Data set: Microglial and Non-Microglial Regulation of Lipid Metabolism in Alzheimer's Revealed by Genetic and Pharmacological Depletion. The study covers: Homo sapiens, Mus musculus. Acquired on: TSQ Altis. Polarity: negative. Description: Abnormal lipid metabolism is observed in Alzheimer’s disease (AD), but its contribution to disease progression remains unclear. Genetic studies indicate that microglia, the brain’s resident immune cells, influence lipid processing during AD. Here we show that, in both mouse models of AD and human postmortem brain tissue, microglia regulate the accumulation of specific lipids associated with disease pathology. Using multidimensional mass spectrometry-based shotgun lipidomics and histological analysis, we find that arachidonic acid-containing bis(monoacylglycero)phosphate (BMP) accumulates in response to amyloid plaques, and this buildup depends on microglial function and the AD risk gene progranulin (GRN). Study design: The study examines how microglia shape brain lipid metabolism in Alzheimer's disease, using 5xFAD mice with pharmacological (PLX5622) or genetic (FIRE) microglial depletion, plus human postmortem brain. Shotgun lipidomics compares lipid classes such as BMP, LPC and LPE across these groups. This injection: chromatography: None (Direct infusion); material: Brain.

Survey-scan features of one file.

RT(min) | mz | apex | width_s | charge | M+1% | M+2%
0.25 | 842.1 | 1.9e4 | 6 | - | - | -
0.25 | 867.4 | 1.7e4 | 7 | - | - | -
0.25 | 999.0 | 1.3e4 | 4 | - | - | -
0.25 | 639.8 | 8.3e3 | 10 | - | - | -
0.25 | 655.8 | 7.1e3 | 5 | - | - | -
0.27 | 799.4 | 2.2e4 | 14 | - | - | -
0.27 | 627.0 | 1.8e4 | 9 | - | - | -
0.27 | 978.6 | 1.7e4 | 5 | - | - | -
0.27 | 871.8 | 1.7e4 | 14 | - | - | -
0.28 | 739.5 | 3.1e4 | 9 | - | - | -
0.28 | 755.5 | 3.1e4 | 14 | - | - | -
0.28 | 970.3 | 2.1e4 | 6 | 1 | 90 | -
0.28 | 712.4 | 2.0e4 | 4 | - | - | -
0.29 | 684.6 | 3.7e4 | 14 | - | - | -
0.29 | 779.6 | 3.6e4 | 5 | - | - | -
0.29 | 937.4 | 2.1e4 | 6 | - | - | -
0.29 | 683.2 | 2.0e4 | 14 | - | - | -
0.29 | 986.3 | 2.0e4 | 4 | - | - | -
0.29 | 704.7 | 1.9e4 | 12 | - | - | -
0.29 | 989.3 | 1.7e4 | 7 | - | - | -
0.29 | 637.5 | 1.4e4 | 8 | 1 | 64 | -
0.29 | 669.9 | 1.1e4 | 9 | - | - | -
0.29 | 706.9 | 1.0e4 | 4 | - | - | -
0.31 | 907.6 | 4.5e4 | 5 | - | - | -
0.31 | 730.0 | 3.8e4 | 6 | - | - | -
0.31 | 926.0 | 2.8e4 | 6 | - | - | -
0.31 | 781.4 | 2.8e4 | 9 | - | - | -
0.31 | 951.6 | 2.2e4 | 4 | - | - | -
0.31 | 981.3 | 2.2e4 | 9 | 1 | 87 | -
0.31 | 802.0 | 1.9e4 | 6 | - | - | -
0.31 | 975.2 | 1.7e4 | 5 | - | - | -
0.31 | 611.9 | 1.4e4 | 5 | - | - | -
0.31 | 614.1 | 1.4e4 | 2 | - | - | -
0.31 | 696.9 | 1.3e4 | 10 | - | - | -
0.32 | 698.3 | 1.1e5 | 6 | 1 | 26 | -
0.32 | 671.2 | 8.4e4 | 4 | - | - | -
0.32 | 675.2 | 7.8e4 | 4 | 1 | 62 | -
0.32 | 680.4 | 7.3e4 | 3 | - | - | -
0.32 | 674.4 | 7.2e4 | 5 | - | - | -
0.32 | 689.8 | 6.1e4 | 3 | - | - | -
0.32 | 690.5 | 6.0e4 | 3 | - | - | -
0.32 | 665.3 | 5.2e4 | 4 | - | - | -
0.32 | 912.9 | 5.2e4 | 5 | 1 | 79 | 24
0.32 | 736.4 | 5.1e4 | 6 | - | - | -
0.32 | 749.9 | 5.1e4 | 4 | - | - | -
0.32 | 677.2 | 4.8e4 | 3 | - | - | -
0.32 | 756.4 | 4.7e4 | 8 | 1 | 44 | -
0.32 | 667.9 | 4.2e4 | 3 | - | - | -
0.32 | 920.1 | 3.9e4 | 11 | - | - | -
0.32 | 702.2 | 3.8e4 | 27 | 1 | 66 | -
0.32 | 787.1 | 3.8e4 | 17 | - | - | -
0.32 | 688.1 | 3.5e4 | 6 | - | - | -
0.32 | 668.5 | 2.8e4 | 11 | - | - | -
0.32 | 725.4 | 2.7e4 | 7 | - | - | -
0.32 | 713.4 | 2.5e4 | 5 | - | - | -
0.32 | 757.0 | 2.5e4 | 6 | 1 | 73 | -
0.32 | 758.2 | 2.5e4 | 6 | - | - | -
0.32 | 691.2 | 2.5e4 | 5 | - | - | -
0.32 | 673.0 | 2.4e4 | 6 | - | - | -
0.32 | 705.3 | 2.4e4 | 4 | - | - | -
0.32 | 890.9 | 2.1e4 | 5 | - | - | -
0.32 | 664.4 | 2.1e4 | 8 | - | - | -
0.32 | 682.2 | 2.1e4 | 5 | - | - | -
0.32 | 971.0 | 2.1e4 | 7 | - | - | -
0.32 | 661.5 | 1.7e4 | 5 | - | - | -
0.32 | 683.6 | 1.7e4 | 6 | - | - | -
0.33 | 718.6 | 6.1e4 | 4 | - | - | -
0.33 | 608.9 | 5.2e4 | 3 | - | - | -
0.33 | 608.2 | 3.9e4 | 5 | - | - | -
0.33 | 609.6 | 2.4e4 | 10 | - | - | -
0.33 | 645.6 | 1.9e4 | 10 | - | - | -
0.33 | 648.4 | 1.6e4 | 6 | - | - | -
0.33 | 972.9 | 1.4e4 | 11 | - | - | -
0.35 | 820.0 | 3.4e4 | 5 | - | - | -
0.35 | 928.5 | 2.7e4 | 5 | - | - | -
0.35 | 938.1 | 2.5e4 | 7 | - | - | -
0.35 | 614.5 | 2.0e4 | 13 | - | - | -
0.35 | 901.1 | 2.0e4 | 2 | - | - | -
0.35 | 997.3 | 2.0e4 | 4 | - | - | -
0.36 | 711.1 | 4.2e4 | 10 | - | - | -
0.36 | 923.6 | 4.0e4 | 4 | - | - | -
0.36 | 893.9 | 3.1e4 | 3 | - | - | -
0.36 | 871.5 | 2.5e4 | 9 | - | - | -
0.36 | 917.1 | 2.2e4 | 7 | - | - | -
0.36 | 957.4 | 2.1e4 | 8 | - | - | -
0.36 | 623.0 | 2.0e4 | 3 | - | - | -
0.36 | 948.3 | 1.9e4 | 6 | - | - | -
0.36 | 990.2 | 1.3e4 | 3 | - | - | -
0.37 | 880.1 | 3.5e4 | 5 | - | - | -
0.37 | 685.8 | 2.5e4 | 4 | - | - | -
0.37 | 737.2 | 2.4e4 | 14 | - | - | -
0.37 | 651.7 | 2.4e4 | 16 | - | - | -
0.37 | 735.0 | 2.0e4 | 6 | - | - | -
0.37 | 970.4 | 2.0e4 | 8 | - | - | -
0.37 | 617.7 | 1.7e4 | 9 | - | - | -
0.37 | 991.1 | 1.3e4 | 6 | - | - | -
0.39 | 797.0 | 3.1e4 | 11 | - | - | -
0.39 | 620.4 | 2.6e4 | 6 | - | - | -
0.39 | 691.6 | 2.3e4 | 8 | - | - | -
0.39 | 943.1 | 2.2e4 | 7 | - | - | -
